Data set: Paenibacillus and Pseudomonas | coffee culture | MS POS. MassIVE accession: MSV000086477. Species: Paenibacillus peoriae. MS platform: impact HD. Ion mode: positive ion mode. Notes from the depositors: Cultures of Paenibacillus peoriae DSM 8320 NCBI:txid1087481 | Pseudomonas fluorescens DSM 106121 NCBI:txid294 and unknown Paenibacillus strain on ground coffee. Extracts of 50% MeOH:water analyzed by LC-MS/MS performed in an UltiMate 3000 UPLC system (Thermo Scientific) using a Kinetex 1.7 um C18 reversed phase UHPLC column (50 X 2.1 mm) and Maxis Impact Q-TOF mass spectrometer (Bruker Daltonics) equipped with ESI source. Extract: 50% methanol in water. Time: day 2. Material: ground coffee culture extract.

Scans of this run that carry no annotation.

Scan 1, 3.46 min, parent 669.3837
Weak (<10%) | 136.0389 / 173.0557 / 177.0240 / 178.0562 / 185.0996 / 195.0572 / 211.1170 / 229.1281 / 313.1066 / 342.1291 / 409.2334 / 510.2873 / 539.2875 / 653.2625 / 654.2527 / 666.4094
Medium (10-30%) | 110.0289 / 120.0391 / 163.0053 / 199.1536 / 227.1505 / 241.0582 / 245.1625 / 284.1042 / 338.1920 / 398.2009 / 426.1958 / 538.2873 / 666.2833 / 666.3443 / 667.2671 / 667.3383
Strong (30-70%) | 312.1033
Very strong (>70%) | 86.0480 / 397.1990 / 425.1949

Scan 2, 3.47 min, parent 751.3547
Weak (<10%) | 86.0479 / 98.0509 / 110.0282 / 120.0396 / 136.0389 / 159.0606 / 163.0039 / 166.0882 / 177.0225 / 184.0800 / 194.0878 / 195.0585 / 226.0927 / 229.1310 / 233.1066 / 244.0736 / 245.0885 / 247.0952 / 259.1141 / 312.1365 / 316.1716 / 356.1346 / 368.1499 / 384.1634 / 395.2154 / 396.1580 / 507.2538 / 622.3264 / 733.2999 / 748.2742 / 748.3294 / 748.3741 / 748.4257 / 749.3038 / 749.4648
Very strong (>70%) | 751.3599

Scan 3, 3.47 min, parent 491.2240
Weak (<10%) | 80.9847 / 136.0391 / 188.0426 / 204.0747 / 219.0481 / 221.1033 / 234.0875 / 250.1000 / 258.0913 / 265.1048 / 280.1170 / 300.1061 / 471.1854 / 472.1752 / 489.2874
Medium (10-30%) | 86.0492 / 110.0278 / 120.0409 / 137.0221 / 161.0280 / 179.0851 / 195.1553 / 207.0868 / 219.1222 / 249.1050 / 251.0898 / 293.1355 / 330.1653 / 488.2421
Strong (30-70%) | 147.0097 / 195.0592 / 311.1483 / 488.1970 / 489.2000 / 489.2372
Very strong (>70%) | 329.1610

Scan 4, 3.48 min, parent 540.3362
Weak (<10%) | 87.0515 / 132.0636 / 155.0473 / 183.0470 / 195.0591 / 227.1508 / 246.1665 / 297.1449 / 381.2390 / 382.2430 / 409.2347 / 410.2388 / 537.2236 / 538.2092
Medium (10-30%) | 199.1525 / 245.1640 / 268.1452 / 296.1428
Very strong (>70%) | 86.0482

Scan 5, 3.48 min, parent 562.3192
Weak (<10%) | 86.0486 / 110.0286 / 120.0404 / 163.0059 / 177.0261 / 195.0597 / 204.0458 / 207.0871 / 223.0459 / 227.0882 / 244.1077 / 245.0903 / 290.1297 / 317.1387 / 318.1259 / 337.1425 / 403.2224 / 404.2280 / 431.2141 / 516.3113 / 559.2454 / 560.2224
Medium (10-30%) | 336.1387 / 450.2335
Strong (30-70%) | 449.2303
Very strong (>70%) | 562.3199

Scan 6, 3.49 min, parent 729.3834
Weak (<10%) | 70.0133 / 110.0287 / 121.0447 / 136.0389 / 156.0424 / 163.0048 / 183.1194 / 185.1332 / 213.1338 / 227.0929 / 233.1412 / 247.0961 / 261.1404 / 272.1431 / 296.1789 / 343.1554 / 344.1747 / 356.1392 / 358.1847 / 369.1326 / 373.1808 / 385.2313 / 394.1525 / 395.2574 / 468.1826 / 485.2726
Medium (10-30%) | 86.0484 / 120.0398 / 246.0931 / 372.1810 / 726.2900 / 726.3271 / 726.3971 / 727.3018 / 727.3513
Very strong (>70%) | 245.0905

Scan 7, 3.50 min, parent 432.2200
Weak (<10%) | 86.0486 / 95.9980 / 110.0182 / 120.0389 / 130.0266 / 136.0402 / 144.0465 / 162.0257 / 166.0552 / 174.0973 / 188.0424 / 190.0568 / 195.0577 / 207.0848 / 213.0742 / 238.1053 / 240.0809 / 247.1169 / 266.0959 / 267.0919 / 268.0754 / 269.0858 / 275.1198 / 278.1414 / 284.1098 / 352.1319 / 389.2293 / 390.1581 / 413.1436 / 418.1487 / 429.1854 / 430.1955
Medium (10-30%) | 308.1857 / 388.2281 / 430.1561
Very strong (>70%) | 432.2197

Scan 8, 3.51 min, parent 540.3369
Weak (<10%) | 80.9835 / 87.0515 / 120.0402 / 132.0635 / 137.0231 / 163.0075 / 170.1217 / 177.0240 / 183.0481 / 188.0388 / 195.0587 / 201.0770 / 227.1514 / 229.0733 / 233.1056 / 244.0763 / 246.0936 / 246.1680 / 255.0936 / 269.0995 / 269.1512 / 297.1473 / 382.2449 / 409.2349 / 410.2401 / 537.2028 / 537.2572 / 538.2511
Medium (10-30%) | 155.0476 / 199.1527 / 245.1638 / 268.1449 / 296.1438 / 381.2397 / 538.2054
Very strong (>70%) | 86.0481

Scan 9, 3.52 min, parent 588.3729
Weak (<10%) | 70.0123 / 80.9854 / 110.0282 / 136.0377 / 163.0051 / 195.1566 / 207.1589 / 213.1324 / 218.1104 / 227.0954 / 230.1344 / 231.1450 / 233.1421 / 253.1339 / 259.0885 / 261.1407 / 429.2801 / 458.2753
Medium (10-30%) | 86.0478 / 120.0403 / 183.1205 / 185.1358 / 195.0600 / 211.1178 / 226.0930 / 246.1086 / 359.2037 / 457.2729 / 585.2646 / 586.2600 / 586.3495 / 588.3729
Strong (30-70%) | 217.1080 / 229.1299 / 358.2000
Very strong (>70%) | 245.1051

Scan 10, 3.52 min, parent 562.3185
Weak (<10%) | 70.0123 / 80.9844 / 136.0372 / 137.0227 / 163.0046 / 183.1196 / 191.0442 / 211.1160 / 216.0762 / 227.0893 / 246.0925 / 267.1102 / 275.1218 / 320.1819 / 333.1349 / 350.1286 / 403.2207 / 542.1917 / 544.2089 / 548.2461 / 559.3383
Medium (10-30%) | 86.0486 / 110.0283 / 120.0389 / 151.0875 / 195.0580 / 245.0901 / 336.1389 / 358.1859 / 450.2325 / 559.2056 / 559.2503 / 560.2300
Strong (30-70%) | 207.0868 / 449.2291
Very strong (>70%) | 562.3186

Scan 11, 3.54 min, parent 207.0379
Weak (<10%) | 80.9845 / 92.9881 / 94.0189 / 103.0104 / 106.0209 / 108.0139 / 116.0171 / 120.9873 / 122.0199 / 131.0339 / 134.0308 / 135.0509 / 136.0118 / 136.0375 / 137.0230 / 147.0547 / 149.0722 / 151.0293 / 162.0486 / 163.0907 / 178.0561 / 178.0775 / 205.0733
Medium (10-30%) | 91.0064 / 105.0266 / 107.0072 / 120.0130 / 145.9992 / 148.0390 / 164.0130 / 165.0214
Strong (30-70%) | 133.0269 / 135.0061 / 161.0266 / 207.0386
Very strong (>70%) | 119.0084

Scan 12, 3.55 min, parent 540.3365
Weak (<10%) | 80.9831 / 95.0020 / 110.0276 / 120.0402 / 132.0636 / 136.0371 / 137.0226 / 152.0341 / 155.0464 / 163.0070 / 164.0360 / 183.0453 / 188.0409 / 190.0568 / 200.0423 / 207.0391 / 207.0851 / 227.1504 / 255.0925 / 283.0925 / 297.1429 / 382.2428 / 520.1917 / 537.2900 / 538.3126
Medium (10-30%) | 87.0522 / 195.0584 / 199.1535 / 245.1633 / 268.1458 / 296.1436 / 381.2398 / 409.2349 / 537.2232 / 538.2103
Very strong (>70%) | 86.0483

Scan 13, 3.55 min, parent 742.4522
Weak (<10%) | 70.0133 / 136.0394 / 212.1213 / 226.0938
Medium (10-30%) | 86.0483 / 120.0390 / 127.0473 / 163.0072 / 228.1449 / 245.1085 / 284.1196 / 302.1336 / 338.1919 / 358.1997 / 370.1978 / 371.1933 / 399.1927 / 442.3048 / 484.2874 / 485.2852 / 513.2875 / 597.3760 / 625.3725 / 626.3682 / 739.3181 / 739.3846 / 740.3273 / 740.3959
Strong (30-70%) | 155.0463 / 231.1462 / 324.2130 / 512.2826 / 742.4542
Very strong (>70%) | 183.1188 / 211.1183 / 441.3000

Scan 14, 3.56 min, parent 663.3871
Weak (<10%) | 70.0130 / 86.0471 / 95.0016 / 110.0282 / 114.0849 / 120.0402 / 136.0369 / 137.0233 / 142.0487 / 159.0563 / 163.0061 / 166.0894 / 177.0246 / 183.1196 / 195.0560 / 195.0906 / 211.1187 / 227.0826 / 228.1490 / 237.1019 / 257.1067 / 284.1040 / 298.1591 / 313.1752 / 341.1741 / 408.2170 / 436.2210 / 568.3453 / 618.3668 / 660.2343 / 660.2847 / 660.4202 / 661.2930 / 661.3378
Medium (10-30%) | 194.0894
Very strong (>70%) | 663.3881

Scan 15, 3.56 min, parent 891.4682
Weak (<10%) | 136.0392 / 156.0424 / 163.0070 / 182.0514 / 211.1176 / 228.0815 / 247.0930 / 311.1100 / 319.1222 / 373.1834 / 391.1571 / 410.1854 / 486.2770 / 521.2548 / 562.3207 / 888.5677
Medium (10-30%) | 86.0481 / 120.0409 / 199.0802 / 362.1613 / 372.1804 / 390.1573 / 409.1695 / 457.2727 / 485.2696 / 888.3341 / 888.4332 / 888.4863 / 889.3701 / 889.4173 / 889.4658 / 891.4799
Strong (30-70%) | 227.0781 / 407.1831 / 889.5458
Very strong (>70%) | 408.1688

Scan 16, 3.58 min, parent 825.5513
Medium (10-30%) | 110.0279 / 120.0399 / 163.0057 / 212.1208 / 282.1622 / 311.1953 / 329.1572 / 371.2213 / 385.2345 / 394.2408 / 412.2603 / 464.2816 / 482.2971 / 482.3279 / 493.3188 / 511.3273 / 563.3557 / 582.3688 / 676.4446 / 695.4638 / 822.3198 / 822.3863 / 822.4430 / 823.3266
Strong (30-70%) | 183.1189 / 272.1423 / 310.1973 / 393.2385 / 411.2519 / 492.3131 / 510.3259 / 581.3654 / 694.4561 / 823.3794
Very strong (>70%) | 211.1174 / 825.5515

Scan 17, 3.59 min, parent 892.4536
Weak (<10%) | 70.0132 / 86.0472 / 136.0375 / 156.0445 / 180.0704 / 182.0515 / 228.0805 / 293.0913 / 311.1050 / 329.1660 / 344.1794 / 362.1566 / 373.1797 / 390.1566 / 391.1562 / 410.1700 / 457.2754 / 486.2732 / 521.2608 / 562.3196 / 563.3170 / 889.3206 / 889.4349 / 890.3666 / 890.4365 / 892.4531
Medium (10-30%) | 120.0396 / 199.0791 / 372.1807 / 407.1826 / 409.1712 / 485.2729 / 890.5522
Strong (30-70%) | 227.0784 / 889.5517
Very strong (>70%) | 408.1672

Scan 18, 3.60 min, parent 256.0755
Medium (10-30%) | 98.9297 / 134.0214 / 146.0237 / 148.0401 / 159.0344 / 159.0597 / 160.0437 / 170.0287 / 170.0645 / 174.0217 / 184.0453 / 186.0611 / 188.0388 / 196.0485 / 197.0536 / 199.0679 / 200.0776 / 201.0469 / 211.0696 / 212.0778 / 213.0735 / 214.0602 / 215.0985 / 216.0792 / 222.0674 / 225.0552 / 226.0604 / 228.0780 / 229.0752 / 238.0649 / 240.0771 / 241.0508 / 244.0957 / 254.0588
Strong (30-70%) | 254.0972
Very strong (>70%) | 256.0756

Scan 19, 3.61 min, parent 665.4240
Weak (<10%) | 87.0524 / 120.0411 / 166.0888 / 194.0900 / 197.0997 / 213.1335 / 225.0974 / 227.1506 / 228.1487 / 229.1297 / 311.1979 / 326.2291 / 425.1944 / 425.2948 / 453.2906 / 522.3601 / 551.3610 / 662.2582 / 662.3119 / 662.3471 / 663.2679 / 663.2949
Medium (10-30%) | 116.0292 / 185.1346 / 199.1534 / 215.1128 / 310.1968 / 339.1965 / 424.2917 / 452.2877 / 550.3574 / 663.3869
Strong (30-70%) | 423.2882
Very strong (>70%) | 86.0482 / 338.1940 / 451.2843

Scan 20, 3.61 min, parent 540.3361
Weak (<10%) | 80.9839 / 87.0510 / 114.0875 / 120.0406 / 132.0627 / 136.0401 / 137.0209 / 151.0872 / 155.0468 / 163.0056 / 170.1233 / 183.0467 / 188.0403 / 200.1578 / 227.1138 / 227.1497 / 245.0922 / 246.1639 / 297.1487 / 298.1527 / 339.1864 / 370.1230 / 380.1421 / 537.2203
Medium (10-30%) | 140.1073 / 195.0595 / 199.1520 / 207.0845 / 226.0939 / 268.1454 / 296.1431 / 381.2378 / 409.2365 / 538.2158
Strong (30-70%) | 245.1637
Very strong (>70%) | 86.0481

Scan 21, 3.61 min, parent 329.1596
Weak (<10%) | 119.0088 / 218.0549 / 223.0882 / 268.1192
Medium (10-30%) | 80.9829 / 123.0059 / 131.0466 / 143.0495 / 145.0280 / 145.0649 / 151.0378 / 160.0434 / 161.0263 / 161.0617 / 173.0626 / 175.0439 / 200.0447 / 201.0739 / 213.0663 / 214.0634 / 233.0746 / 235.0868 / 237.1044 / 239.0974 / 249.1050 / 251.0889 / 256.0774 / 267.1135 / 275.1251 / 293.1376 / 294.1366 / 311.1449 / 327.1276 / 327.1552
Strong (30-70%) | 137.0221
Very strong (>70%) | 329.1615

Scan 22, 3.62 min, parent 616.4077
Weak (<10%) | 86.0486 / 110.0286 / 136.0359 / 137.0221 / 163.0046 / 197.1017 / 214.0819 / 216.1306 / 249.1384 / 277.1351 / 376.2078 / 393.9594 / 415.9615 / 475.9834 / 477.9825 / 558.0154
Medium (10-30%) | 120.0393 / 150.0565 / 195.0593 / 227.1263 / 246.1445 / 274.1445 / 358.2343 / 387.2350 / 486.3112 / 540.0016 / 613.2564
Strong (30-70%) | 215.1282 / 245.1428 / 271.1238 / 386.2325 / 485.3085 / 614.2620 / 616.4080
Very strong (>70%) | 98.0508 / 273.1398

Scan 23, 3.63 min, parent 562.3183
Weak (<10%) | 70.0123 / 137.0223 / 163.0051 / 166.0562 / 177.0235 / 180.0724 / 206.0888 / 226.0955 / 227.0948 / 233.1031 / 268.1093 / 275.1210 / 276.1022 / 337.1410 / 338.1513 / 394.1290 / 402.1962 / 451.2383 / 545.1776 / 546.2070
Medium (10-30%) | 80.9842 / 86.0481 / 110.0263 / 120.0407 / 136.0373 / 190.0654 / 191.0424 / 195.0597 / 267.1131 / 336.1406 / 450.2302 / 559.2053 / 559.2588
Strong (30-70%) | 449.2288 / 560.2259
Very strong (>70%) | 562.3207

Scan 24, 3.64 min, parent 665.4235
Weak (<10%) | 70.0128 / 87.0513 / 95.9978 / 163.0061 / 176.0409 / 183.1176 / 197.1007 / 211.1182 / 225.0995 / 227.1508 / 228.1509 / 311.1992 / 522.3645 / 551.3624 / 662.2898
Medium (10-30%) | 116.0289 / 166.0893 / 185.1353 / 194.0883 / 199.1532 / 213.1335 / 215.1124 / 229.1300 / 310.1951 / 326.2276 / 339.1965 / 424.2895 / 452.2860 / 550.3600 / 569.3331 / 663.2830 / 663.3884
Strong (30-70%) | 423.2873
Very strong (>70%) | 86.0479 / 338.1936 / 451.2828

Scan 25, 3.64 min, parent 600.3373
Weak (<10%) | 87.0521 / 137.0227 / 163.0118 / 174.0605 / 183.1204 / 195.0567 / 197.1002 / 225.0984 / 226.1017 / 231.1288 / 257.1104 / 259.1206 / 261.1372 / 263.1191 / 283.1286 / 289.1347 / 310.1038 / 345.1828 / 373.1811 / 457.2727 / 485.2706 / 580.1974 / 597.2467 / 597.2869 / 598.2158 / 598.2665 / 598.3136 / 600.3414
Medium (10-30%) | 86.0482 / 116.0294 / 121.0429 / 229.1315 / 233.1415 / 344.1830
Strong (30-70%) | 372.1805
Very strong (>70%) | 120.0399

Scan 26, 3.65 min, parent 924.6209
Weak (<10%) | 197.0998 / 201.0972 / 211.1174 / 272.1394 / 311.1983 / 371.2173 / 410.2740 / 466.2936 / 482.3259 / 484.3068 / 493.3159 / 589.2983 / 592.3887 / 610.4008 / 662.4250 / 682.4432 / 694.4490 / 765.5284 / 795.5380 / 922.4917
Medium (10-30%) | 381.2762 / 393.2393 / 409.2727 / 411.2515 / 492.3137 / 511.3254 / 581.3674 / 591.3849 / 681.4396 / 794.5261
Strong (30-70%) | 310.1961 / 510.3247 / 609.3962 / 680.4376 / 793.5249
Very strong (>70%) | 924.6221

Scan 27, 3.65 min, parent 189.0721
Weak (<10%) | 91.0068 / 92.9987 / 94.0202 / 104.0056 / 106.0247 / 108.0236 / 109.0309 / 115.0119 / 118.0249 / 119.0225 / 125.0319 / 130.0262 / 134.0595 / 144.0441 / 148.0387 / 155.0264 / 159.0330 / 159.0576 / 160.0408 / 161.0429 / 161.0731 / 170.0618 / 171.0581 / 173.0391 / 174.0575
Medium (10-30%) | 95.0033 / 107.0170 / 117.0160 / 121.0344 / 131.0227 / 133.0375
Strong (30-70%) | 132.0296 / 147.0547 / 189.0731
Very strong (>70%) | 145.0403 / 146.0472

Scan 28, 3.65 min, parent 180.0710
Weak (<10%) | 77.9961 / 98.9301 / 104.0042 / 105.0309 / 106.0223 / 108.0036 / 109.0082 / 110.0181 / 111.0092 / 118.0236 / 119.0318 / 122.0211 / 124.0337 / 125.0328 / 130.0258 / 132.0029 / 133.0369 / 134.0597 / 136.0369 / 136.0609 / 137.0253 / 138.0453 / 140.0363 / 141.0250 / 150.0543 / 151.0644 / 152.0663 / 163.0607 / 165.0475
Medium (10-30%) | 133.0143 / 134.0210 / 146.0236 / 148.0356 / 180.0710
Strong (30-70%) | 162.0582
Very strong (>70%) | 147.0315

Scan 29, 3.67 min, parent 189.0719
Weak (<10%) | 80.9820 / 106.0240 / 108.0008 / 115.0141 / 119.0069 / 119.0256 / 121.0355 / 130.0271 / 134.0565 / 143.0360 / 155.0264 / 160.0425 / 161.0462 / 161.0758 / 172.0790 / 173.0471
Medium (10-30%) | 91.0061 / 95.0033 / 107.0163 / 118.0235 / 131.0201 / 133.0132 / 133.0349 / 144.0428 / 146.0236 / 147.0333 / 147.0548 / 148.0381 / 159.0586 / 162.0584 / 174.0499 / 187.0564
Strong (30-70%) | 132.0294 / 146.0474
Very strong (>70%) | 145.0395 / 189.0723

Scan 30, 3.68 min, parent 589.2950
Weak (<10%) | 80.9839 / 86.0474 / 110.0275 / 120.0405 / 136.0381 / 163.0048 / 177.0229 / 183.1196 / 184.0673 / 195.0587 / 195.1573 / 196.0674 / 204.0778 / 207.0922 / 211.1161 / 213.1320 / 217.1076 / 246.1061 / 257.0947 / 258.0895 / 259.1218 / 277.0824 / 285.1682 / 287.0914 / 314.1948 / 328.1044 / 329.1559 / 358.1998 / 477.2550 / 586.2527 / 586.3187 / 586.3586 / 587.2419 / 587.2930
Medium (10-30%) | 245.1064
Very strong (>70%) | 589.2973

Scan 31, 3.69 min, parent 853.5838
Weak (<10%) | 339.2326 / 521.3510 / 607.3768 / 611.4000 / 623.3230
Medium (10-30%) | 86.0477 / 98.0507 / 120.0404 / 136.0369 / 159.0607 / 163.0054 / 181.1397 / 183.1178 / 211.1175 / 211.1539 / 238.1380 / 338.2283 / 421.2734 / 440.2954 / 539.3591 / 589.2843 / 723.4843 / 850.3180 / 851.3667 / 851.4654 / 851.5640
Strong (30-70%) | 237.1361 / 239.1530 / 439.2862 / 520.3481 / 538.3576 / 610.4013 / 722.4852 / 850.4791 / 853.5798
Very strong (>70%) | 609.3954

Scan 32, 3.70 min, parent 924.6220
Weak (<10%) | 86.0477 / 484.3045 / 589.2986 / 592.3898 / 921.4371 / 922.3270
Medium (10-30%) | 183.1178 / 197.1001 / 211.1176 / 311.1976 / 326.2303 / 371.2174 / 377.1714 / 381.2751 / 393.2355 / 411.2490 / 439.3195 / 511.3322 / 552.4120 / 581.3652 / 591.3892 / 609.4005 / 610.4010 / 681.4409 / 694.4538 / 794.5260 / 921.4834 / 922.4506 / 922.4909
Strong (30-70%) | 310.1972 / 409.2698 / 492.3117 / 510.3257 / 680.4362 / 793.5258
Very strong (>70%) | 924.6232

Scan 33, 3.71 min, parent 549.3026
Weak (<10%) | 80.9838 / 86.0477 / 103.0306 / 105.0259 / 137.0223 / 166.0568 / 177.0245 / 183.0839 / 184.0419 / 211.0699 / 227.0798 / 230.0854 / 233.1023 / 239.1197 / 257.1301 / 303.1753
Medium (10-30%) | 84.9801 / 85.0164 / 108.9847 / 120.0394 / 145.0137 / 195.0573 / 207.0868 / 211.1212 / 229.0861 / 239.1557 / 248.0997 / 267.1531 / 286.1677 / 546.2165 / 547.2215 / 547.3475 / 549.2950
Strong (30-70%) | 126.9993 / 285.1670
Very strong (>70%) | 247.0951

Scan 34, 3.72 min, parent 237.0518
Weak (<10%) | 106.0257 / 110.0173 / 116.9461 / 120.0398 / 123.0025 / 124.0356 / 128.9784 / 131.0453 / 133.0274 / 133.0451 / 135.0656 / 143.0458 / 147.0062 / 152.0307 / 159.0607 / 160.0475 / 161.0565 / 164.0383 / 167.0399 / 192.0522 / 207.0361 / 209.0553 / 220.0972 / 235.1197
Medium (10-30%) | 91.0080 / 112.9832 / 136.0743 / 137.0224 / 147.0458 / 150.0439 / 176.0780 / 194.0876 / 206.0774 / 235.0735
Strong (30-70%) | 148.0767
Very strong (>70%) | 154.9992

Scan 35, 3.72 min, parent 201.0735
Weak (<10%) | 80.9861 / 129.0291 / 133.0165 / 143.0335 / 144.0446 / 145.0504 / 145.0679 / 146.0250 / 147.0287 / 152.9727 / 160.0425 / 161.0539 / 162.0570 / 173.0375 / 184.0454 / 199.1000
Medium (10-30%) | 91.0075 / 115.0126 / 117.0160 / 128.0212 / 130.0268 / 132.0431 / 132.9766 / 134.9593 / 135.0543 / 154.0319 / 158.0261 / 158.0611 / 159.0547 / 172.0438 / 174.0584 / 185.0781
Strong (30-70%) | 116.9440 / 118.0241 / 201.0749
Very strong (>70%) | 98.9299

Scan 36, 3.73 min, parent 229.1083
Weak (<10%) | 79.0037 / 80.9825 / 95.0033 / 103.0102 / 106.0283 / 108.0011 / 120.0387 / 126.0336 / 132.0433 / 134.0567 / 143.0397 / 144.0459 / 146.0280 / 154.0345 / 158.0269 / 160.0412 / 170.0311 / 170.0622 / 171.0565 / 172.0458 / 173.0507 / 174.0563 / 182.0649 / 184.0478 / 184.0764 / 185.0505 / 186.0602 / 200.0419 / 210.0632 / 213.0815 / 227.0609
Medium (10-30%) | 110.0038 / 161.0382
Strong (30-70%) | 229.1088
Very strong (>70%) | 105.0253 / 125.0309

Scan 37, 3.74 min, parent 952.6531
Weak (<10%) | 86.0485 / 136.0380 / 225.1339 / 245.1006 / 310.1945 / 338.1987 / 492.3091 / 545.3107 / 563.3510 / 581.3665 / 620.4261 / 710.4767 / 823.5554 / 825.5529 / 934.6568 / 950.3201
Medium (10-30%) | 338.2304 / 411.2511 / 438.3050 / 520.3475 / 539.3627 / 638.4351 / 822.5616 / 949.3949 / 949.4544 / 950.4287 / 950.5341
Strong (30-70%) | 100.0671 / 437.3044 / 538.3549 / 619.4185 / 637.4291 / 709.4712 / 821.5587
Very strong (>70%) | 708.4681 / 952.6547

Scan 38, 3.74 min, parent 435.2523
Weak (<10%) | 86.0484 / 95.9985 / 116.0289 / 120.0397 / 136.0408 / 137.0223 / 152.0933 / 163.0056 / 164.0739 / 166.0534 / 178.0561 / 195.0588 / 229.1326 / 232.0726 / 238.0813 / 289.1698 / 292.1848 / 297.0991 / 377.1179 / 388.2322 / 416.1572 / 418.1752 / 432.1726 / 432.3020 / 433.1328 / 433.1811 / 435.2565
Medium (10-30%) | 151.0874 / 179.0880 / 208.0875 / 222.0842 / 336.1827 / 432.2217 / 433.2078
Strong (30-70%) | 335.1805
Very strong (>70%) | 207.0858

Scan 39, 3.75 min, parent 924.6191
Weak (<10%) | 86.0484 / 163.0068 / 183.1167 / 213.1312 / 228.1448 / 381.2768 / 493.3180 / 592.3875 / 610.3995 / 694.4526 / 922.0208 / 922.3605
Medium (10-30%) | 197.1009 / 211.1161 / 326.2282 / 371.2194 / 377.1700 / 393.2397 / 409.2703 / 411.2517 / 439.3207 / 492.3145 / 511.3267 / 552.4112 / 581.3653 / 591.3871 / 609.3954 / 681.4377 / 793.5238 / 794.5244 / 921.4575 / 922.4643
Strong (30-70%) | 310.1963 / 510.3243 / 680.4344
Very strong (>70%) | 924.6219

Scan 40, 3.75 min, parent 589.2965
Weak (<10%) | 70.0117 / 80.9829 / 110.0271 / 121.0446 / 137.0231 / 184.0681 / 185.1364 / 188.0413 / 223.1202 / 227.0953 / 251.1194 / 256.0750 / 282.0946 / 287.0919 / 300.1149 / 303.1538 / 329.1504 / 345.1174 / 491.2832 / 569.2321 / 570.2143
Medium (10-30%) | 86.0478 / 120.0398 / 168.0698 / 195.0588 / 196.0684 / 217.1084 / 226.0936 / 245.1049 / 293.1343 / 586.2747 / 586.3298 / 587.2152 / 587.2753 / 587.3087
Very strong (>70%) | 589.2961
